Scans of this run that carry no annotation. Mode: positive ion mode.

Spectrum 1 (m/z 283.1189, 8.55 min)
283.1166 <100> 265.1406 <54> 123.0821 <17> 260.9582 <12> 263.9049 <12> 247.1387 <11> 217.0949 <9> 137.0964 <9> 95.0498 <9> 251.1302 <9> 215.0660 <8> 204.1432 <8> 249.1453 <8> 259.9804 <8>

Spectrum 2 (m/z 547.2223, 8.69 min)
337.1014 <100> 271.1532 <38> 137.0600 <37> 394.1010 <36> 364.0451 <34> 284.1039 <31> 244.0175 <30> 349.1947 <30> 533.3420 <27> 238.0568 <27> 237.0000 <27> 464.1066 <27> 338.0552 <27> 545.2140 <26>

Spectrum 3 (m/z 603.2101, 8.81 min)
603.2036 <100> 337.1026 <26> 184.0776 <22> 339.1843 <16> 197.0869 <13> 441.1599 <12> 227.0566 <12> 287.0812 <11> 293.1379 <11> 319.1140 <10> 289.1245 <10> 290.1314 <9> 183.0632 <9> 440.1516 <9>

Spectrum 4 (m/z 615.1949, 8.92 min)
337.1046 <100> 338.1086 <19> 301.0721 <13> 339.1790 <6> 337.1600 <6> 335.1465 <2> 338.1636 <2> 302.0755 <2> 339.1134 <2>

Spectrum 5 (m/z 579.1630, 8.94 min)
267.1570 <100> 301.0744 <75> 337.1058 <22> 268.1609 <9> 303.0702 <9> 302.0767 <7> 338.1111 <5> 105.0325 <4> 265.1024 <4> 298.1497 <4> 323.1813 <4> 226.0266 <4> 109.1020 <4> 146.0677 <4>

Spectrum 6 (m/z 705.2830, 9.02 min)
181.0488 <100> 199.0603 <13> 365.1345 <11> 325.0913 <9> 343.1043 <8> 182.0537 <7> 173.0777 <4> 295.1304 <4> 393.1902 <4> 337.1012 <4> 151.0395 <4> 344.1048 <4> 137.0622 <3> 140.0463 <3>

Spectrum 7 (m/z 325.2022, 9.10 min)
325.1989 <100> 323.1852 <17> 323.1477 <9> 107.0464 <7> 135.0833 <7> 263.0772 <7> 123.0805 <6> 109.0658 <6> 103.0579 <5> 177.0942 <5> 121.1035 <5> 163.0721 <5> 99.0436 <4> 245.0734 <4>

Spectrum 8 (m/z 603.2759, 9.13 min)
415.1645 <100> 263.0799 <90> 245.0690 <38> 416.1671 <18> 281.0906 <14> 227.0592 <13> 433.1750 <11> 264.0850 <11> 246.0722 <3> 417.1647 <3>

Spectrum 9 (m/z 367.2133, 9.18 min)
349.2002 <100> 251.1273 <89> 365.1914 <69> 365.1364 <50> 293.1345 <39> 243.1008 <26> 352.2237 <21> 267.0664 <21> 287.2071 <20> 183.0602 <16> 147.0789 <16> 309.1629 <16> 114.0911 <15> 119.0844 <15>

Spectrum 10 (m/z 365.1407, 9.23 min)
365.1406 <100> 349.1976 <92> 363.1788 <63> 293.1662 <53> 363.1425 <52> 251.1200 <41> 167.0760 <41> 179.1073 <41> 207.1014 <40> 259.0910 <40> 129.9903 <33> 144.8986 <33> 201.1132 <33> 363.2147 <33>

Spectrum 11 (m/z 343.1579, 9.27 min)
105.0358 <100> 163.0705 <18> 301.0950 <14> 177.0933 <12> 237.0910 <10> 135.0773 <10> 297.1205 <9> 181.1192 <9> 302.0942 <9> 125.0596 <9> 155.0528 <9> 175.1477 <8> 275.1226 <8> 188.0803 <8>

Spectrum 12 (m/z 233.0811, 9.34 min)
233.0777 <100> 105.0354 <21> 219.0125 <12> 215.0248 <12> 221.1338 <11> 156.0981 <11> 180.0048 <11> 162.0328 <10> 197.0144 <9> 125.0972 <9> 166.0680 <9> 223.0223 <9> 149.0606 <8> 199.0321 <8>

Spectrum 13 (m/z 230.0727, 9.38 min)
149.0596 <100> 105.0343 <66> 150.0632 <26> 121.1032 <8> 107.0496 <7> 215.0161 <7> 198.0255 <7> 134.0592 <6> 212.1358 <6> 196.9154 <5> 160.9916 <5> 109.0594 <5> 130.9877 <4> 198.0030 <4>

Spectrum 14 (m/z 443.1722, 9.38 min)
233.0786 <100> 234.0825 <12> 125.0990 <11> 231.0969 <10> 205.1266 <8> 138.0398 <7> 203.0935 <7> 207.0985 <7> 317.2199 <7> 311.0854 <7> 314.1395 <6> 219.1637 <6> 296.1133 <6> 149.0628 <6>

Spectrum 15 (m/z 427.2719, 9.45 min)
427.2678 <100> 425.2147 <25> 267.1214 <16> 425.2588 <16> 167.1063 <11> 211.0967 <11> 345.1348 <10> 233.0757 <10> 109.0666 <9> 133.1044 <9> 277.1442 <8> 167.0710 <8> 297.1703 <8> 192.1149 <8>

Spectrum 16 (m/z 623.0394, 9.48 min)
623.0303 <100> 540.0061 <86> 477.9879 <32> 558.0172 <28> 475.9933 <21> 393.9704 <20> 455.9894 <14> 415.9712 <12> 413.9787 <11> 541.0134 <11> 351.9595 <9> 331.9545 <8> 289.9419 <7> 457.9814 <6>

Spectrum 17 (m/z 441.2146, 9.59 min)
441.2106 <100> 245.1399 <12> 233.0806 <11> 267.1188 <10> 211.0909 <9> 439.2245 <7> 193.1215 <6> 246.1436 <6> 125.0887 <6> 197.0797 <6> 187.1149 <6> 253.1045 <6> 109.1029 <6> 153.0910 <5>

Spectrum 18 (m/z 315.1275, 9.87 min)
149.0594 <100> 105.0335 <57> 150.0686 <12> 207.0543 <8> 151.1109 <7> 251.1340 <6> 175.0855 <6> 180.0409 <6> 268.0289 <6> 285.9243 <5> 225.0484 <5> 275.0790 <5> 182.1140 <5> 107.0838 <5>

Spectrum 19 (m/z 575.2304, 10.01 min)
337.1045 <100> 261.1091 <38> 573.3107 <16> 338.1071 <12> 339.1742 <11> 335.1859 <8> 573.3589 <8> 262.1145 <8> 337.1621 <7> 558.3694 <6> 521.3626 <5> 185.0949 <5> 365.1286 <5> 165.1296 <5>

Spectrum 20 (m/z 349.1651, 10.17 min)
349.1615 <100> 121.0296 <22> 149.0595 <20> 165.0535 <14> 347.1828 <9> 125.0991 <7> 291.1572 <6> 135.1210 <5> 97.0654 <4> 289.1166 <4> 145.0951 <4> 305.1682 <4> 133.0963 <4> 124.0807 <3>

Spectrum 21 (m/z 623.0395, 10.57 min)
623.0322 <100> 540.0058 <84> 477.9911 <32> 558.0150 <24> 393.9685 <16> 413.9748 <15> 415.9751 <14> 455.9891 <14> 475.9913 <13> 541.0091 <9> 331.9575 <6> 351.9581 <6> 337.1049 <6> 291.9375 <5>

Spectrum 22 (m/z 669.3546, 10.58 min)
669.3455 <100> 609.3296 <33> 549.3045 <23> 489.2835 <15> 667.3427 <14> 610.3312 <12> 622.0311 <10> 611.3471 <9> 111.0785 <9> 353.1935 <9> 173.1296 <8> 337.2402 <7> 338.1092 <7> 429.2605 <7>

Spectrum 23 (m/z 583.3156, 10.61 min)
583.3131 <100> 523.2877 <68> 463.2657 <41> 403.2429 <25> 581.3037 <22> 521.2704 <21> 524.2875 <18> 523.2445 <11> 147.1154 <11> 201.1612 <11> 461.2557 <10> 403.2104 <10> 133.1028 <10> 121.1050 <9>

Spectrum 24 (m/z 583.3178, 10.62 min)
583.3115 <100> 463.2632 <56> 523.2871 <55> 581.3256 <38> 403.2437 <28> 524.2739 <22> 343.2198 <21> 147.1148 <20> 521.2677 <18> 201.1689 <18> 464.2649 <17> 337.1054 <16> 404.2520 <13> 461.2520 <13>

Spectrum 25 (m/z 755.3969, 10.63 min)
437.1919 <100> 438.2009 <79> 695.3684 <69> 635.3367 <36> 439.2012 <33> 753.3632 <28> 636.3512 <20> 696.3773 <17> 575.3241 <16> 637.3472 <15> 133.0879 <15> 455.2725 <15> 411.2467 <14> 576.3230 <13>

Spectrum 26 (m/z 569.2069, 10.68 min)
567.2071 <100> 377.1195 <60> 149.0616 <59> 567.3208 <51> 310.3234 <48> 145.1012 <45> 510.3094 <40> 150.0634 <40> 333.0949 <39> 567.2875 <37> 509.3004 <37> 125.1008 <34> 175.1507 <32> 221.1762 <32>

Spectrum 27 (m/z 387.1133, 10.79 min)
149.0594 <100> 105.0345 <47> 311.0448 <34> 313.0394 <16> 385.1413 <13> 384.1501 <13> 163.0756 <11> 312.0493 <10> 285.0266 <10> 265.0004 <9> 281.0305 <8> 150.0612 <7> 225.0427 <6> 182.0023 <6>

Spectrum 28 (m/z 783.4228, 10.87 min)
783.4136 <100> 723.4001 <29> 337.1108 <21> 663.3616 <19> 381.1333 <17> 781.4081 <15> 603.3417 <12> 664.3697 <9> 721.3639 <8> 724.3940 <7> 397.2282 <7> 166.0895 <6> 604.3562 <6> 280.2684 <6>

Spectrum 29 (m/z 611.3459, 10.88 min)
611.3401 <100> 551.3131 <49> 609.3270 <41> 491.2943 <39> 431.2777 <33> 337.1076 <31> 549.2958 <22> 338.1039 <20> 489.2882 <20> 432.2772 <18> 149.0599 <14> 492.3031 <13> 371.2523 <13> 429.2646 <12>

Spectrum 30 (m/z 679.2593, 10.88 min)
365.1354 <100> 337.1048 <53> 366.1375 <16> 365.2246 <11> 338.1071 <10> 367.2432 <10> 367.1406 <6> 381.1352 <5> 365.1814 <5> 363.2125 <4> 366.2498 <4> 367.2090 <4> 366.2298 <3> 361.2306 <3>

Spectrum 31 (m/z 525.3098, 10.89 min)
465.2784 <100> 405.2594 <75> 337.1066 <41> 463.2694 <37> 523.2881 <37> 466.2849 <34> 345.2392 <30> 403.2384 <30> 406.2733 <26> 346.2524 <23> 149.0573 <20> 121.0998 <18> 404.2474 <18> 343.2249 <15>

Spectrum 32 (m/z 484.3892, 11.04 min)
233.0810 <100> 177.1124 <79> 133.0850 <71> 273.2437 <60> 195.1238 <42> 273.1120 <40> 283.1742 <39> 327.2003 <37> 191.1065 <27> 187.1463 <24> 239.1438 <24> 178.1162 <22> 217.1170 <21> 385.2268 <21>

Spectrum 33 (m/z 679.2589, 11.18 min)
365.1362 <100> 337.1043 <55> 366.1394 <22> 338.1078 <10> 367.1436 <3>

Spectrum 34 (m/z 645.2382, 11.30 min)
645.2300 <100> 425.1207 <28> 277.1046 <25> 523.1946 <11> 426.1229 <6> 278.1070 <3> 524.1996 <3> 365.1367 <2> 163.0744 <1> 427.1222 <1> 149.0607 <1> 261.1117 <1> 409.1247 <1> 164.0830 <1>

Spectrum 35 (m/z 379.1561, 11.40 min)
379.1512 <100> 149.0597 <42> 150.0632 <36> 319.2232 <32> 336.2309 <21> 105.0366 <16> 109.1000 <16> 279.1682 <12> 344.2274 <11> 321.2493 <11> 97.1009 <11> 291.1661 <11> 321.2004 <10> 303.1964 <9>

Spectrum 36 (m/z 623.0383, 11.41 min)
623.0322 <100> 540.0087 <99> 477.9920 <46> 558.0211 <25> 393.9729 <24> 475.9929 <22> 455.9862 <20> 365.1378 <14> 415.9748 <13> 413.9762 <13> 331.9543 <12> 541.0138 <9> 337.1001 <9> 621.3917 <7>

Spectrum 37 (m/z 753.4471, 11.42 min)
753.4410 <100> 693.4171 <36> 751.4212 <30> 633.3958 <12> 631.3798 <12> 365.1392 <11> 694.4212 <11> 691.4034 <9> 573.3802 <7> 634.3969 <5> 574.3907 <5> 453.3307 <5> 366.1418 <4> 571.3602 <4>

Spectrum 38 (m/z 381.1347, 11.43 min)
379.1485 <100> 291.1792 <33> 225.1535 <32> 336.2164 <29> 379.2589 <29> 234.1096 <26> 291.1541 <23> 321.2430 <23> 211.1714 <19> 379.2293 <19> 185.0332 <18> 290.2788 <18> 310.3216 <17> 112.0801 <17>

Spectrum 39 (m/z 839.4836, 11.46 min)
839.4758 <100> 779.4515 <26> 837.4619 <18> 719.4406 <11> 780.4578 <11> 777.4434 <9> 659.4041 <6> 837.5571 <6> 778.4391 <5> 720.4351 <4> 599.4012 <3> 663.6100 <3> 717.4186 <3> 105.0714 <3>

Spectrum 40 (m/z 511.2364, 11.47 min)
511.2306 <100> 389.1931 <18> 509.3317 <17> 233.0772 <10> 261.1124 <10> 331.1599 <7> 301.1387 <7> 133.0913 <6> 262.1117 <5> 390.1918 <5> 508.3408 <5> 149.1328 <4> 282.2901 <4> 279.1530 <4>

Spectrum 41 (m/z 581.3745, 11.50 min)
521.3441 <100> 461.3229 <81> 579.3519 <53> 519.3304 <46> 459.3067 <36> 522.3466 <27> 401.3030 <23> 462.3240 <21> 520.3340 <21> 399.2827 <19> 365.1437 <13> 460.3120 <11> 523.3433 <9> 163.0780 <9>

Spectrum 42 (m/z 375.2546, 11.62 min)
375.2506 <100> 149.0590 <64> 105.0350 <20> 150.0625 <10> 373.2170 <6> 149.0382 <5> 249.1079 <4> 229.0262 <3> 199.1146 <3> 161.0577 <3> 97.1020 <3> 177.1668 <3> 137.0811 <3> 165.1625 <3>

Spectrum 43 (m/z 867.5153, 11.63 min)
867.5062 <100> 865.4892 <20> 807.4857 <15> 554.0142 <12> 805.4709 <9> 747.4644 <8> 808.4855 <6> 687.4448 <6> 806.4787 <5> 745.4473 <4> 748.4606 <3> 555.0123 <3> 864.4898 <3> 627.4155 <3>

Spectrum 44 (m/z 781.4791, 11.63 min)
781.4703 <100> 721.4467 <27> 779.4568 <26> 661.4321 <14> 722.4501 <13> 719.4322 <9> 601.4042 <7> 720.4423 <6> 541.3873 <6> 599.4007 <5> 662.4323 <5> 659.4141 <5> 778.4506 <4> 723.4610 <3>

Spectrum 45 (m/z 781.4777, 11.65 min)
781.4703 <100> 779.4526 <29> 721.4532 <27> 661.4310 <15> 719.4310 <13> 722.4518 <13> 601.4023 <11> 659.4172 <6> 662.4174 <6> 541.3900 <5> 599.3906 <4> 720.4373 <4> 778.4493 <4> 723.4583 <3>

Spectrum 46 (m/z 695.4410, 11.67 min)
695.4364 <100> 693.4181 <42> 635.4101 <36> 575.3903 <20> 633.4000 <17> 515.3671 <14> 636.4146 <12> 573.3805 <11> 634.3973 <8> 576.3958 <7> 513.3545 <6> 337.1035 <6> 455.3455 <6> 135.1154 <5>

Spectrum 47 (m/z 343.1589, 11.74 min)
105.0344 <100> 163.0753 <44> 140.0040 <10> 341.2491 <9> 151.0904 <8> 264.2682 <8> 213.9719 <8> 229.1563 <8> 265.1851 <7> 111.0067 <7> 106.9776 <7> 273.1565 <7> 282.2787 <7> 268.1166 <6>

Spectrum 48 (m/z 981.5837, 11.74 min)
981.5751 <100> 979.5627 <38> 921.5552 <16> 922.5569 <11> 919.5426 <8> 977.5507 <8> 978.5491 <6> 861.5391 <3> 923.5767 <3> 920.5318 <3> 862.5331 <3> 175.1497 <2> 145.0996 <2> 217.1606 <2>

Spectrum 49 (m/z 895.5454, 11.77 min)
895.5381 <100> 893.5247 <35> 835.5287 <20> 833.4995 <12> 836.5294 <11> 775.4952 <11> 892.5046 <5> 834.5189 <5> 776.4866 <4> 837.5229 <4> 774.4863 <4> 773.4827 <3> 713.4602 <3> 891.5114 <3>

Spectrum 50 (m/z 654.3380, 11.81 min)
337.1052 <100> 581.2411 <88> 637.3045 <57> 338.1104 <33> 582.2457 <25> 525.1776 <24> 638.3110 <19> 393.0843 <15> 337.0240 <13> 583.2502 <8> 526.1821 <7> 365.1320 <5> 651.4684 <5> 639.3055 <4>

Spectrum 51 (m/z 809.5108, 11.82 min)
809.5012 <100> 807.4847 <29> 749.4807 <25> 689.4641 <15> 750.4801 <12> 747.4742 <12> 629.4367 <9> 748.4697 <6> 690.4677 <5> 687.4414 <5> 805.4572 <4> 688.4594 <4> 630.4346 <4> 751.4844 <3>

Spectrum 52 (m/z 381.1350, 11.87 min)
381.1306 <100> 291.1699 <9> 336.2289 <5> 279.1711 <4> 337.2285 <4> 225.1572 <4> 234.1114 <3> 263.1414 <3> 149.0575 <3> 176.0585 <2> 95.0408 <2> 237.1229 <2> 110.0336 <2> 232.0760 <2>

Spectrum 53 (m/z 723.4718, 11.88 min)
723.4626 <100> 721.4453 <50> 663.4406 <42> 603.4218 <28> 661.4329 <23> 662.4320 <17> 664.4420 <15> 720.4504 <13> 543.4001 <12> 337.1049 <12> 601.4154 <10> 604.4262 <9> 541.3856 <8> 483.3811 <7>

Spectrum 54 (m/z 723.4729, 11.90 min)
721.4496 <100> 663.4385 <83> 661.4214 <41> 603.4263 <36> 543.4022 <30> 664.4441 <26> 601.4014 <23> 604.4250 <22> 544.4107 <20> 665.4572 <17> 541.3894 <16> 662.4449 <16> 720.4333 <13> 337.0999 <11>

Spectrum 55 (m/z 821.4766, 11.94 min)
821.4644 <100> 761.4457 <21> 701.4231 <11> 255.2345 <9> 641.4033 <8> 763.4678 <8> 819.5297 <7> 703.4205 <6> 762.4418 <5> 819.5854 <5> 341.2656 <5> 581.3782 <4> 439.3481 <4> 764.4591 <4>

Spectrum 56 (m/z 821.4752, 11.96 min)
821.4673 <100> 761.4416 <30> 701.4308 <14> 762.4494 <10> 641.4017 <10> 701.3861 <9> 761.5276 <8> 819.5025 <8> 763.4705 <8> 189.1259 <7> 365.1326 <7> 99.0442 <7> 256.2381 <7> 703.4597 <7>

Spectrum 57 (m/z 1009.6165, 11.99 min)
1009.6022 <100> 1007.5874 <38> 949.5820 <13> 950.5891 <9> 1005.5874 <6> 1006.5730 <6> 947.5668 <5> 889.5757 <5> 948.5903 <3> 951.5750 <3> 887.5388 <3> 829.5438 <3> 203.1812 <2> 508.4501 <2>

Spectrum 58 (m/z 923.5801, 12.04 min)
923.5691 <100> 921.5580 <27> 863.5552 <18> 803.5292 <10> 861.5402 <10> 864.5443 <9> 743.5082 <6> 920.5276 <4> 801.4934 <4> 919.5654 <3> 741.4927 <3> 802.5297 <3> 803.4814 <3> 355.0855 <3>

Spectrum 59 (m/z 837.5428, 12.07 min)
837.5336 <100> 835.5209 <41> 777.5112 <22> 775.4960 <16> 717.4893 <12> 778.5229 <10> 776.4940 <8> 718.4897 <8> 715.4747 <6> 834.5074 <6> 716.4785 <6> 657.4706 <5> 779.5047 <5> 597.4445 <5>

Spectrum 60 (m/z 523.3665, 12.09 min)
463.3356 <100> 521.3405 <48> 403.3228 <33> 401.3029 <23> 461.3210 <20> 462.3153 <15> 464.3349 <14> 123.1127 <12> 211.1333 <11> 159.1198 <10> 179.0709 <10> 333.1762 <9> 341.2023 <9> 404.3358 <9>

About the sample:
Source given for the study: Colostethus panamansis
Acquired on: maXis
Sample: medium: R2A broth; extract: ethyl acetate; setting: dorsal skin
Dataset: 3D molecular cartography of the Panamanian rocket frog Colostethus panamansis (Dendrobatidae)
